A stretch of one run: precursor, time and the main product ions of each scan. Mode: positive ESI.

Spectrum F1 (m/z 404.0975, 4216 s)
Ion m/z      rel. int.
371.244      100.0
372.247      29.8
395.278      16.7
339.218      12.0
370.242      11.0
359.060      9.2
369.238      6.4
386.237      5.6
340.221      4.8
385.258      4.4
338.216      3.5
331.745      3.3

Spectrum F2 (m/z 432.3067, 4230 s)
Ion m/z      rel. int.
387.091      100.0
414.080      47.0
386.088      12.3
418.088      7.1
387.177      5.7
320.919      5.1
396.050      5.0
387.197      4.5

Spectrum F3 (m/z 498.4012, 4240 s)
Ion m/z      rel. int.
481.338      100.0
481.302      55.0
337.212      30.1
354.239      29.4
482.343      26.5
382.233      23.7
355.223      23.3
482.284      17.5
454.347      14.6
371.266      11.5
372.249      8.0
255.170      7.1
481.103      6.6
455.030      6.2
244.201      5.9
453.341      5.6
481.369      5.3
480.990      5.0
482.065      5.0
242.140      5.0
482.318      5.0
371.301      4.8
272.197      4.6
471.351      4.6
391.742      4.5
453.303      4.4
489.347      4.1
354.277      4.0

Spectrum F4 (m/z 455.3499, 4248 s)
Ion m/z      rel. int.
436.336      100.0
455.350      76.8
209.165      18.3
337.232      17.4
210.168      16.6
336.228      6.6
418.326      6.2
437.339      5.8
226.191      5.6
227.195      5.2
210.149      4.0
211.152      3.8

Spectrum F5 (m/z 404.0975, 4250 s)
Ion m/z      rel. int.
371.244      100.0
372.247      32.1
339.218      15.2
370.242      12.3
395.277      11.2
359.059      8.4
369.238      6.5
385.260      5.1
340.222      4.7
386.085      3.6

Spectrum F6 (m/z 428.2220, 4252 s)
Ion m/z      rel. int.
410.301      100.0
179.065      22.6
141.091      16.8
323.196      15.2
341.207      10.0
297.218      9.1
383.174      7.9
151.033      6.7
177.049      6.5
165.049      5.4
235.091      5.2
221.075      5.2
215.127      5.1
231.171      4.3
159.102      4.1
314.279      4.1
198.149      4.1
149.018      4.0
411.060      3.9
337.212      3.6
365.229      3.2
271.112      3.0

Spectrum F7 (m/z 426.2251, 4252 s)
Ion m/z      rel. int.
399.061      100.0
410.301      92.0
354.239      55.1
347.117      53.2
247.092      43.0
416.361      40.1
316.806      38.2
362.392      37.6
313.141      37.5
250.197      35.3
145.079      35.3
109.085      34.2
158.808      32.9
165.017      31.7

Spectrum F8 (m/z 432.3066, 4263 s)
Ion m/z      rel. int.
387.091      100.0
414.080      51.9
387.179      32.1
386.088      10.9
396.050      9.6
387.200      6.5
267.123      4.8
418.086      4.8
320.919      4.0
369.170      3.8
369.228      3.3

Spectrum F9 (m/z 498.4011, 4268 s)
Ion m/z      rel. int.
453.345      100.0
481.341      30.1
480.357      11.0
354.241      7.3
453.308      6.9
470.372      5.7
371.303      4.5
337.216      3.9
495.471      3.1
412.292      3.1

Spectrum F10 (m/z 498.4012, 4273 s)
Ion m/z      rel. int.
481.340      100.0
481.304      52.6
337.214      34.8
354.240      31.0
482.345      30.2
355.224      28.8
482.289      21.4
382.236      17.0
454.349      13.7
371.267      12.7
372.251      11.0
255.171      9.1
463.290      5.5
455.034      5.4
481.110      4.8
471.355      4.6
336.229      4.1
227.175      4.1
467.330      3.9
360.736      3.8
480.982      3.6
254.043      3.5
453.319      3.4
167.193      3.4
272.197      3.3
336.216      3.3
482.827      3.3
232.823      3.2

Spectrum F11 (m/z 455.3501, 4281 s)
Ion m/z      rel. int.
436.336      100.0
455.350      79.9
337.232      18.1
209.165      17.2
210.168      16.8
418.326      6.3
336.228      6.2
226.191      5.8
227.195      5.0
210.149      4.0
437.339      3.6
211.152      3.4

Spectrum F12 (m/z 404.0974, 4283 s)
Ion m/z      rel. int.
371.245      100.0
372.247      51.6
370.242      15.0
339.218      14.7
395.278      13.8
340.220      7.3
369.239      7.0
338.216      5.6
385.260      4.5
359.059      4.5
386.067      3.6

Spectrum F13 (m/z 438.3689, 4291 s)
Ion m/z      rel. int.
393.311      100.0
338.235      30.6
337.232      17.3
419.329      16.2
412.082      12.6
307.202      11.8
227.195      10.2
339.237      8.6
226.192      7.0
228.198      5.9
355.223      5.4
211.152      4.2
210.168      4.1
420.287      4.0
209.165      4.0
420.330      3.2

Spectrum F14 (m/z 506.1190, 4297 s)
Ion m/z      rel. int.
412.044      100.0
413.048      51.4
487.091      46.2
488.095      29.2
488.971      19.6
384.050      16.9
306.076      7.0
488.284      6.8
412.101      6.8
413.114      6.5
385.050      5.1
368.076      4.9
350.986      4.6
304.013      4.6
364.382      4.5
139.830      4.5
477.960      4.3
233.206      4.0
361.114      3.8
465.350      3.8
243.151      3.7
232.731      3.4
231.122      3.2

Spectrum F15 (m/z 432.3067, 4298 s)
Ion m/z      rel. int.
387.091      100.0
414.080      61.9
387.177      14.4
387.197      11.9
386.086      9.2
418.086      9.2
396.051      6.4
322.916      4.8
369.226      4.2
267.123      3.1
414.233      3.0

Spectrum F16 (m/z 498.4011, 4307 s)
Ion m/z      rel. int.
481.338      100.0
481.302      47.4
337.213      36.8
482.343      28.5
354.239      27.4
355.222      25.4
382.234      20.9
482.286      19.1
454.347      13.9
255.170      10.2
372.250      9.4
454.289      8.6
480.985      7.7
454.128      7.2
371.265      6.6
368.253      6.1
455.030      5.6
481.100      5.5
391.743      4.8
241.154      4.7
210.149      4.6
464.275      4.4
242.138      4.4
436.278      4.0
301.098      3.7
234.959      3.5
453.303      3.5
172.097      3.3

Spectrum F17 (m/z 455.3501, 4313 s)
Ion m/z      rel. int.
436.336      100.0
455.350      83.3
337.232      20.9
209.165      19.0
210.168      18.4
418.326      7.4
336.228      7.3
226.191      6.7
227.195      6.3
437.340      6.2
210.149      4.7
211.152      4.4
327.284      3.1

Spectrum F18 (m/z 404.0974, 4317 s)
Ion m/z      rel. int.
372.247      100.0
371.245      81.2
395.277      30.5
370.242      20.9
340.221      13.9
339.218      10.9
386.066      7.0
386.261      6.6
338.215      6.0
331.746      5.4
394.785      4.9
337.211      4.5
369.238      4.1

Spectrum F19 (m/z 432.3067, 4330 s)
Ion m/z      rel. int.
387.180      100.0
387.091      66.5
414.080      39.5
331.130      21.3
386.088      8.5
267.122      8.1
418.087      8.0
281.102      4.8
369.169      3.8
320.920      3.2

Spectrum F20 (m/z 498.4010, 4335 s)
Ion m/z      rel. int.
453.346      100.0
481.340      49.8
480.356      14.7
354.241      8.5
470.371      6.9
337.217      6.6
371.302      6.5
351.390      5.1
150.827      5.1
204.198      5.0
308.956      4.9
304.061      4.8
337.201      4.6
212.259      4.5
285.099      4.4
189.039      4.3
212.977      4.3
489.318      4.2

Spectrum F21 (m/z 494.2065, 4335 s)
Ion m/z      rel. int.
449.151      100.0
393.088      22.5
450.154      15.0
449.099      6.7
477.110      4.2

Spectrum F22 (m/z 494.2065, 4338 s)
Ion m/z      rel. int.
477.108      100.0
477.070      25.3
467.050      18.5
450.153      14.9
468.035      13.6
459.099      11.6
449.041      8.4
424.045      6.9
467.084      6.7
304.017      5.9
402.061      5.5
230.962      5.4
450.027      5.3
274.199      5.0
287.079      4.9
332.666      4.8
137.969      4.5
367.012      4.4
232.231      4.1
243.022      4.0
369.734      4.0
193.081      3.9
289.856      3.9
473.507      3.7
387.171      3.5
188.021      3.5
140.854      3.5

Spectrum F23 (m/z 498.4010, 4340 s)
Ion m/z      rel. int.
481.337      100.0
481.302      45.8
337.211      31.6
482.341      31.6
354.238      22.4
355.222      19.3
382.232      14.2
482.285      14.0
371.265      9.3
454.345      8.9
372.249      8.6
255.170      7.8
481.101      6.7
454.289      5.6
272.196      5.5
480.986      5.1
471.373      4.9
368.251      4.6
455.030      4.6
471.348      4.4
464.274      4.0
227.175      3.8
210.149      3.7
453.340      3.6
454.125      3.5

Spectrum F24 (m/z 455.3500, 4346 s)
Ion m/z      rel. int.
436.336      100.0
455.349      77.4
337.232      17.7
209.165      17.7
210.168      16.4
336.228      6.6
418.326      6.2
226.191      5.4
227.195      5.2
437.339      4.0
210.149      3.8
211.152      3.6

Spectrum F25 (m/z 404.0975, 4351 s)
Ion m/z      rel. int.
372.247      100.0
371.244      54.1
395.277      25.6
370.242      17.3
340.221      13.4
341.233      11.6
359.059      9.9
339.218      7.4
386.235      6.6
338.215      4.1
386.086      4.0
337.213      3.5
386.067      3.5
394.785      3.0
369.239      3.0

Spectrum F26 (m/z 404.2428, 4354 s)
Ion m/z      rel. int.
372.247      100.0
371.245      63.8
395.278      37.6
370.244      15.7
359.058      15.4
338.219      11.6
337.208      10.8
340.220      8.8
395.061      8.0
313.231      8.0
107.085      7.8
395.779      7.2
229.158      7.1
107.959      6.8
402.263      6.7
192.993      6.5
129.919      6.3
174.963      6.2
203.823      6.1
314.710      5.8
105.896      5.4

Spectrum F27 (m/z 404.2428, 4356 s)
Ion m/z      rel. int.
373.249      100.0
387.098      91.6
395.778      72.7
396.283      37.1
387.265      35.5
313.107      35.3
387.133      29.8
303.123      29.5
381.978      25.0
363.967      22.9
331.119      21.9
332.248      17.4
378.042      16.2
388.071      15.1
107.025      13.8
297.121      13.2
387.295      12.9
244.731      12.8
372.251      12.0
276.047      11.7

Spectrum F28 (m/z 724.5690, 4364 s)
Ion m/z      rel. int.
524.117      100.0
679.406      60.5
523.114      50.4
506.105      46.0
707.089      40.2
670.062      36.0
689.082      24.3
505.104      19.5
698.121      17.9
706.155      14.7
228.126      10.6
568.972      10.4
567.060      10.2
671.063      10.2
528.819      9.7
701.153      9.2
696.018      8.9
294.844      8.9
516.841      8.5
274.301      8.2
575.164      8.1
205.009      7.7

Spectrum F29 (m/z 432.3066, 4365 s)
Ion m/z      rel. int.
387.091      100.0
414.080      73.5
387.179      72.8
418.087      39.9
387.200      15.2
369.227      14.7
386.087      13.0
409.083      7.1
267.123      6.7
220.050      6.0
419.090      5.1
387.239      5.1
351.217      4.2
369.169      4.0
396.051      4.0
404.073      3.3

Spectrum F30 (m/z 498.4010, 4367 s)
Ion m/z      rel. int.
453.345      100.0
481.340      43.3
480.357      9.5
354.239      8.4
480.129      7.2
246.752      6.5
371.300      6.5
233.829      5.0
380.442      5.0
452.518      4.6
183.127      4.5
254.995      4.5
271.256      4.4
145.020      3.9

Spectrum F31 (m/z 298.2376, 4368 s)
Ion m/z      rel. int.
289.079      100.0
235.169      62.1
280.097      24.0
281.185      20.5
280.190      17.2
253.128      16.7
280.264      12.2
253.181      11.4
253.155      11.0
253.165      10.8
93.057       10.5
108.044      7.6
290.083      7.5
224.019      7.3
199.131      6.9
126.091      6.5
211.152      5.7
179.046      5.5
294.306      5.5
155.849      5.2
229.231      4.9
157.923      4.9
207.969      4.9
102.923      4.5
198.130      4.4

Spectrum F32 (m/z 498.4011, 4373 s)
Ion m/z      rel. int.
481.338      100.0
481.302      45.9
337.212      45.1
482.342      32.1
355.223      28.1
354.238      23.5
482.285      22.9
382.234      19.8
391.743      16.0
454.348      13.6
255.170      12.2
371.265      9.3
453.341      9.2
454.290      9.1
372.250      8.1
392.245      7.4
471.351      6.9
272.196      6.7
481.105      6.1
455.029      6.1
464.274      5.7
368.253      5.6
436.280      5.5
244.202      5.3
242.137      5.0
399.489      4.0
472.024      3.9
372.305      3.7

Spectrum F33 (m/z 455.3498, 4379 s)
Ion m/z      rel. int.
436.336      100.0
455.350      69.3
209.165      17.4
337.232      17.3
210.168      16.9
437.339      7.3
336.228      6.2
418.326      5.4
226.192      5.2
227.195      4.8
210.149      3.6
211.152      3.3

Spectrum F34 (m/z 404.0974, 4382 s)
Ion m/z      rel. int.
372.247      100.0
371.244      99.0
395.278      24.7
388.116      23.7
370.242      16.5
339.218      11.2
373.092      9.8
340.222      9.3
389.118      8.7
359.060      8.6
386.086      5.4
385.261      5.3
338.215      4.7
386.067      4.6
386.236      3.8
369.237      3.5
374.095      3.4

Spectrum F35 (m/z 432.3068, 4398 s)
Ion m/z      rel. int.
387.180      100.0
414.080      62.0
387.091      53.9
386.087      7.0
418.087      6.7
369.227      5.6
267.123      5.0
369.170      4.4
281.101      3.7
396.050      3.3

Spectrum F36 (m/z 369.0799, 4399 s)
Ion m/z      rel. int.
350.066      100.0
351.069      60.2
337.212      54.2
210.149      4.6

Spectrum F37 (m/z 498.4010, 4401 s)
Ion m/z      rel. int.
453.345      100.0
481.340      51.0
480.357      13.7
354.240      10.9
480.130      8.2
435.277      6.6
192.049      5.4
321.329      5.3
337.214      5.2
199.066      4.8
241.094      4.8
271.031      4.6
217.212      4.5
220.052      4.5
161.098      4.4
478.916      4.0
276.328      3.7

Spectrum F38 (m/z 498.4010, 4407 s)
Ion m/z      rel. int.
481.338      100.0
481.301      54.3
337.212      33.3
355.222      30.3
482.343      30.3
354.239      28.6
382.233      25.3
454.346      20.4
481.100      13.2
255.170      11.4
482.284      11.2
369.241      10.0
372.250      9.8
272.196      8.7
482.316      7.8
454.292      7.4
496.601      7.0
479.885      6.6
368.252      6.3
454.109      6.2
131.926      6.0
397.182      5.8
496.532      5.8
187.178      5.7
316.052      5.6
230.974      5.5
230.886      5.5
174.011      5.5

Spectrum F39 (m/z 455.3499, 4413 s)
Ion m/z      rel. int.
436.337      100.0
455.350      66.2
437.339      19.8
209.165      18.3
210.168      17.8
337.232      17.3
336.228      6.3
418.326      6.1
226.192      5.7
227.195      4.9
210.149      4.1
211.152      3.0

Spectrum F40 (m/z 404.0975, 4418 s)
Ion m/z      rel. int.
372.247      100.0
371.244      85.6
395.278      25.0
370.242      19.7
339.218      13.3
340.221      11.6
338.216      7.9
386.262      7.6
369.239      5.8
386.078      4.6
385.261      4.0
337.211      3.8
359.061      3.5

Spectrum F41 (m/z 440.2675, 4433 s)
Ion m/z      rel. int.
424.317      100.0
413.077      42.0
423.333      29.3
354.239      27.7
337.212      17.1
244.202      16.8
422.113      15.4
412.093      15.4
314.280      13.4
378.203      11.0
395.067      9.2
422.302      6.8
414.080      5.6
423.116      5.3
202.050      4.7
198.149      4.5
336.228      4.3
396.214      3.3

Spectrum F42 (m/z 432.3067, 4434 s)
Ion m/z      rel. int.
387.180      100.0
418.087      25.9
387.090      9.8
414.080      8.2
267.123      6.4
281.102      5.4
369.170      5.0
419.091      3.4

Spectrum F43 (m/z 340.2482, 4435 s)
Ion m/z      rel. int.
276.728      100.0
331.254      64.5
210.149      26.1
227.176      15.7
277.229      9.4
322.035      7.0
331.756      5.2
323.196      4.8
228.160      4.5
322.249      3.8
267.723      3.3

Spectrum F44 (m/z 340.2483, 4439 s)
Ion m/z      rel. int.
276.728      100.0
277.229      88.2
331.756      66.4
331.254      45.5
210.149      43.2
227.175      25.0
332.257      15.5
277.731      12.9
323.196      11.6
211.152      9.8
228.160      8.1
228.179      3.3

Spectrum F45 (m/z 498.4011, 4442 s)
Ion m/z      rel. int.
481.338      100.0
481.303      53.3
337.212      38.3
482.343      31.2
355.223      24.5
354.238      23.9
382.233      19.0
482.286      18.9
454.346      17.3
371.266      10.3
482.317      10.3
453.340      9.9
255.170      8.2
372.251      6.6
481.103      5.4
471.375      5.3
471.349      5.1
481.369      5.0
368.257      4.9
200.123      4.8
338.213      4.6
368.055      4.6
183.152      4.4
371.413      4.4
455.029      4.4
409.803      4.2
471.319      4.0
362.987      4.0

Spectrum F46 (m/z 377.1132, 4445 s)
Ion m/z      rel. int.
349.082      100.0
377.113      45.4
331.071      19.5
321.051      11.0

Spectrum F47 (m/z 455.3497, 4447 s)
Ion m/z      rel. int.
436.336      100.0
455.350      77.1
209.165      18.4
337.232      17.6
437.339      17.3
210.168      17.2
336.228      6.3
226.191      6.1
418.326      5.6
227.195      5.5
211.152      4.0
210.149      3.4

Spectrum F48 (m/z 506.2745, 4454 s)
Ion m/z      rel. int.
413.049      100.0
306.076      64.1
488.096      52.3
443.264      33.2
412.045      30.2
413.115      19.9
461.115      18.0
443.205      16.7
412.103      14.6
385.053      14.1
461.251      10.3
291.121      10.0
270.058      9.6
266.143      9.5
263.724      9.3
278.731      9.1
398.066      9.1
157.207      9.0
351.763      8.5
380.890      8.1
417.709      8.0
400.095      7.8
386.777      7.8
263.991      7.6
252.947      7.6
154.053      7.3

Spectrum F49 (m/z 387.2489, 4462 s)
Ion m/z      rel. int.
370.242      100.0
356.226      29.0
338.216      18.2
369.239      3.8

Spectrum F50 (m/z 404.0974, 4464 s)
Ion m/z      rel. int.
372.247      100.0
371.244      91.3
395.277      27.8
370.242      18.6
340.221      14.9
339.218      8.9
338.215      6.9
359.059      6.3
369.239      5.9
337.213      5.7
331.746      4.9
394.786      4.8
386.070      4.8
386.262      4.3

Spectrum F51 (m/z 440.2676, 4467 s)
Ion m/z      rel. int.
413.077      100.0
424.317      75.2
422.113      32.6
412.093      27.9
354.239      24.2
423.333      20.8
337.212      14.5
395.067      13.0
244.202      11.1
423.116      10.8
314.280      9.5
202.050      9.3
422.302      7.6
378.203      4.0
336.227      3.5
414.088      3.4

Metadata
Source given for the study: environmental samples
Mass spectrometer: LTQ Orbitrap Velos Pro
Time: day 0
Microcosm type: abiotic
Treatment: DBNPA biocide
Health: hydraulic fracturing impacted
Setting: Alex Branch stream
Material: stream water
Data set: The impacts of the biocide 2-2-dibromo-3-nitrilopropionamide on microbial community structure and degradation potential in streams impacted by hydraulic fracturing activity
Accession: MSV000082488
